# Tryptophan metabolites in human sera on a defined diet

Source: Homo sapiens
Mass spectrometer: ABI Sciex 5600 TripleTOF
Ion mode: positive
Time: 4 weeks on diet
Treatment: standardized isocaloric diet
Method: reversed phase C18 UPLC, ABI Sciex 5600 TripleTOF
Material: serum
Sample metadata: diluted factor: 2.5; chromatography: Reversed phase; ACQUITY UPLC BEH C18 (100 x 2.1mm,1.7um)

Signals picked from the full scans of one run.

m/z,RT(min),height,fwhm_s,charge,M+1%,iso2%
185.113,0.23,1.5e2,11,-,-,-
97.110,0.23,7.9e1,25,-,-,-
129.963,0.23,5.0e1,14,-,-,-
158.017,0.23,4.6e1,23,-,-,-
55.011,0.27,1.9e2,25,-,-,-
260.967,0.35,6.2e1,32,-,-,-
243.915,0.39,4.2e2,16,-,-,-
124.976,0.39,3.8e2,30,-,-,-
115.974,0.39,3.5e2,18,-,-,-
354.364,0.39,3.1e2,16,-,-,-
200.113,0.39,3.0e2,16,-,-,-
172.995,0.39,2.2e2,18,-,-,-
151.934,0.39,2.2e2,14,-,-,-
151.125,0.39,2.2e2,14,-,-,-
109.109,0.39,2.1e2,14,-,-,-
355.107,0.39,2.0e2,16,-,-,-
196.933,0.39,2.0e2,14,-,-,-
170.097,0.39,1.9e2,14,-,-,-
234.971,0.39,1.9e2,21,-,-,-
163.091,0.39,1.8e2,9,-,-,-
229.169,0.39,1.8e2,9,-,-,-
158.133,0.39,1.8e2,16,-,-,-
114.101,0.39,1.7e2,18,-,-,-
127.159,0.39,1.6e2,16,-,-,-
143.097,0.39,1.5e2,9,-,-,-
122.976,0.39,1.5e2,14,-,-,-
237.963,0.39,1.4e2,23,-,-,-
101.948,0.39,1.4e2,16,-,-,-
86.067,0.39,1.3e2,32,-,-,-
93.076,0.39,1.1e2,16,-,-,-
144.996,0.39,1.1e2,9,-,-,-
132.013,0.39,1.1e2,16,-,-,-
155.985,0.39,9.7e1,14,-,-,-
131.094,0.39,8.9e1,14,-,-,-
125.070,0.39,7.8e1,18,-,-,-
138.067,0.39,7.3e1,23,-,-,-
133.941,0.39,7.2e1,18,-,-,-
102.063,0.39,4.7e1,30,-,-,-
208.965,0.42,3.0e2,21,-,-,-
383.338,0.42,1.8e2,16,-,-,-
